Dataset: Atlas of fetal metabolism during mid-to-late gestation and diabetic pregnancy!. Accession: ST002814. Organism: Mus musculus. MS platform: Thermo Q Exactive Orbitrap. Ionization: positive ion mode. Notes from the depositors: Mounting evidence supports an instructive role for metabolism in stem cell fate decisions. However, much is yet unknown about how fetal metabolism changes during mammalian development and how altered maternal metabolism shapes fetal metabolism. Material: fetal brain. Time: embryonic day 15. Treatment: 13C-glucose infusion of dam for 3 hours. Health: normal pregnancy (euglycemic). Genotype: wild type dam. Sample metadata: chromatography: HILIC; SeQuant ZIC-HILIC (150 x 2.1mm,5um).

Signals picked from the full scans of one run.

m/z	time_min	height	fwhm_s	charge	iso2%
265.1905	22.95	1.1e4	13	-	-
251.1269	22.95	1.0e4	16	-	-
331.2007	22.95	9.5e3	16	-	-
380.3000	22.95	8.6e3	16	-	-
209.0598	22.95	8.2e3	13	-	-
135.1166	22.95	8.1e3	30	-	-
89.0713	22.95	7.6e3	72	-	-
400.2431	23.01	1.9e5	30	1	-
256.2628	23.01	1.1e5	20	1	-
250.1796	23.01	8.9e4	23	1	-
158.1537	23.01	7.8e4	26	-	-
383.2165	23.01	7.7e4	33	1	-
172.1693	23.01	4.3e4	23	-	-
220.1691	23.01	3.9e4	20	-	-
406.2214	23.01	3.3e4	23	1	-
400.8866	23.01	2.5e4	33	-	-
86.0605	23.01	2.3e4	112	-	-
241.0852	23.01	2.2e4	20	-	-
223.1801	23.01	2.2e4	20	-	-
222.1846	23.01	2.1e4	16	-	-
214.2162	23.01	2.1e4	16	-	-
242.2471	23.01	2.1e4	20	-	-
313.1893	23.01	2.0e4	23	-	-
261.1589	23.01	2.0e4	26	-	-
165.1020	23.01	1.9e4	23	-	-
144.1381	23.01	1.8e4	26	-	-
174.1486	23.01	1.6e4	23	-	-
355.3672	23.01	1.6e4	20	-	-
212.0512	23.01	1.4e4	37	-	-
184.1330	23.01	1.3e4	30	-	-
236.1636	23.01	1.3e4	13	-	-
163.0750	23.01	1.2e4	30	-	-
182.1172	23.01	1.2e4	23	-	-
234.1848	23.01	1.1e4	20	-	-
225.1845	23.01	1.1e4	23	-	-
273.1843	23.01	1.0e4	13	-	-
147.0801	23.01	9.8e3	30	-	-
179.1063	23.01	8.7e3	20	-	-
274.1755	23.01	7.9e3	26	-	-
421.1724	23.01	7.8e3	20	-	-
338.3407	23.06	1.5e5	23	1	-
249.1955	23.06	1.4e5	20	1	-
210.1851	23.06	6.3e4	20	-	-
236.0731	23.06	5.9e4	30	-	-
190.9570	23.06	5.8e4	20	-	-
188.9573	23.06	5.6e4	20	-	-
180.1016	23.06	3.6e4	23	-	-
151.0863	23.06	3.3e4	26	-	-
250.9873	23.06	2.7e4	13	-	-
227.2113	23.06	2.6e4	30	-	-
236.2005	23.06	2.6e4	16	-	-
225.1955	23.06	2.6e4	23	-	-
181.1331	23.06	2.5e4	20	-	-
396.9149	23.06	2.5e4	44	-	-
226.1220	23.06	2.2e4	20	-	-
230.1171	23.06	2.0e4	20	-	-
219.0470	23.06	1.9e4	16	-	-
284.2940	23.06	1.7e4	20	-	-
433.3556	23.06	1.7e4	16	-	-
156.1381	23.06	1.6e4	26	-	-
154.1224	23.06	1.4e4	26	-	-
243.1373	23.06	1.2e4	30	-	-
170.1537	23.06	1.1e4	26	-	-
119.0856	23.06	8.7e3	37	-	-
185.1282	23.06	8.2e3	34	-	-
220.1327	23.11	1.7e5	13	1	-
202.1224	23.11	1.3e5	13	-	-
169.1333	23.11	8.9e4	26	-	-
112.0871	23.11	6.1e4	59	-	-
212.1265	23.11	4.3e4	61	-	-
158.0962	23.11	4.1e4	16	-	-
132.0766	23.11	3.2e4	78	-	-
148.0601	23.11	2.8e4	105	-	-
181.1696	23.11	2.8e4	13	-	-
391.9592	23.11	2.6e4	131	-	-
147.0761	23.11	2.6e4	99	-	-
195.1853	23.11	2.5e4	10	-	-
313.9824	23.11	2.3e4	37	-	-
308.0900	23.11	2.2e4	63	-	-
226.1587	23.11	2.2e4	17	-	-
138.0659	23.11	2.2e4	42	-	-
162.0911	23.11	2.1e4	20	-	-
245.2007	23.11	2.1e4	13	-	-
200.9677	23.11	1.9e4	161	-	-
181.9967	23.11	1.4e4	100	-	-
221.0167	23.11	1.4e4	26	-	-
166.1224	23.11	1.4e4	16	-	-
136.0755	23.11	1.4e4	37	-	-
313.3203	23.11	1.4e4	17	-	-
168.1380	23.11	1.3e4	56	-	-
179.1175	23.11	1.3e4	24	-	-
257.0988	23.11	1.3e4	13	-	-
150.0911	23.11	1.3e4	10	-	-
250.1907	23.11	1.3e4	20	-	-
186.9521	23.11	1.2e4	107	-	-
164.9703	23.11	1.2e4	93	-	-
139.1228	23.11	1.2e4	13	-	-
212.1414	23.11	1.1e4	20	-	-
122.0964	23.11	1.1e4	13	-	-
95.0607	23.11	1.1e4	66	-	-
125.1073	23.11	1.1e4	16	-	-
219.1486	23.11	1.0e4	60	-	-
369.3828	23.11	1.0e4	13	-	-
136.1119	23.11	1.0e4	38	-	-
159.1488	23.11	8.4e3	233	-	-
116.1071	23.11	8.3e3	31	-	-
122.0600	23.17	6.1e4	27	-	-
144.0805	23.17	2.2e4	17	-	-
195.1127	23.17	9.7e3	24	-	-
218.2109	23.22	6.8e4	24	-	-
234.0903	23.22	6.2e3	58	-	-
115.0947	23.22	4.0e3	32	-	-
184.1692	23.28	1.9e4	34	-	-
240.0473	23.28	5.7e3	50	-	-
181.1218	23.28	4.5e3	191	-	-
150.0758	23.28	4.4e3	18	-	-
147.0549	23.34	6.1e3	18	-	-
112.0506	23.34	4.3e3	47	-	-
212.1162	23.41	1.0e4	110	-	-
212.0730	23.41	7.9e3	130	-	-
134.0446	23.41	4.5e3	76	-	-
169.0015	23.53	1.0e4	139	-	-
151.0321	23.53	7.3e3	22	-	-
139.0751	23.53	3.2e3	33	-	-
180.9813	23.58	1.7e4	136	-	-
298.3458	23.58	6.5e3	40	-	-
183.9921	23.58	3.7e3	72	-	-
164.1279	23.58	3.1e3	25	-	-
194.9969	23.64	2.9e4	144	-	-
295.9717	23.64	6.9e3	209	-	-
202.9631	23.64	6.3e3	141	-	-
495.9329	23.64	4.3e3	109	-	-
171.1034	23.64	4.3e3	141	-	-
361.2109	23.64	3.5e3	72	-	-
178.9858	23.71	4.0e4	158	-	-
242.2834	23.71	2.2e4	51	1	-
270.3144	23.71	7.3e3	47	-	-
299.3045	23.71	4.8e3	108	-	-
178.1222	23.71	3.9e3	51	-	-
138.0547	23.71	3.1e3	25	-	-
171.1714	23.77	8.0e3	101	-	-
198.0078	23.77	5.7e3	116	-	-
170.9970	23.77	4.3e3	80	-	-
214.2523	23.83	1.8e4	65	-	-
212.0240	23.83	5.2e3	134	-	-
188.9478	23.83	3.6e3	58	-	-
181.0140	23.83	3.5e3	58	-	-
196.9946	23.88	4.2e3	76	-	-
216.9787	23.95	4.1e3	61	-	-
193.0015	24.01	7.4e4	140	1	-
210.0279	24.01	1.1e4	129	-	-
513.9435	24.01	4.1e3	76	-	-
371.0281	24.01	3.6e3	40	-	-
127.0865	24.01	3.6e3	29	-	-
500.8885	24.01	3.2e3	51	-	-
207.0171	24.06	1.0e4	141	-	-
230.1300	24.06	4.3e3	33	-	-
209.0123	24.06	3.9e3	58	-	-
157.1333	24.06	3.7e3	80	-	-
185.1280	24.06	3.3e3	25	-	-
230.2104	24.06	3.2e3	14	-	-
196.0124	24.13	1.3e4	136	-	-
212.1148	24.13	7.3e3	32	-	-
183.0172	24.13	3.7e3	47	-	-
204.0861	24.13	3.1e3	40	-	-
212.0618	24.25	1.6e4	40	-	-
244.2626	24.25	5.1e3	36	-	-
171.0890	24.25	3.8e3	36	-	-
326.2059	24.25	2.9e3	47	-	-
212.0097	24.31	1.2e4	47	-	-
468.3876	24.31	3.8e3	32	-	-
141.0655	24.31	3.3e3	47	-	-
254.1490	24.31	3.3e3	39	-	-
205.1430	24.55	3.9e3	40	-	-
240.1351	24.55	3.7e3	72	-	-
408.3670	24.61	4.4e3	130	-	-
231.1582	24.61	4.1e3	80	-	-
199.1324	24.67	3.8e3	36	-	-
241.2156	24.67	3.6e3	98	-	-
209.0600	24.73	4.1e3	36	-	-
242.1744	24.73	4.0e3	148	-	-
150.0758	24.73	3.4e3	65	-	-
346.0305	24.79	4.1e3	54	-	-
226.1218	24.79	4.0e3	40	-	-
237.1852	24.79	3.3e3	18	-	-
212.1737	24.85	2.0e4	40	-	-
331.1723	24.85	4.5e3	105	-	-
280.1533	24.85	4.2e3	76	-	-
269.2101	24.85	3.7e3	80	-	-
192.1379	24.85	3.5e3	29	-	-
212.1185	24.91	6.3e3	61	-	-
239.1282	24.91	5.1e3	134	-	-
212.0905	24.97	4.3e4	29	-	-
258.2783	24.97	5.6e3	127	-	-
218.1097	24.97	4.5e3	98	-	-
294.1325	24.97	4.0e3	141	-	-
287.2207	24.97	3.9e3	116	-	-
115.0697	24.97	3.8e3	73	-	-
190.1158	24.97	3.4e3	69	-	-
184.0964	24.97	3.4e3	29	-	-
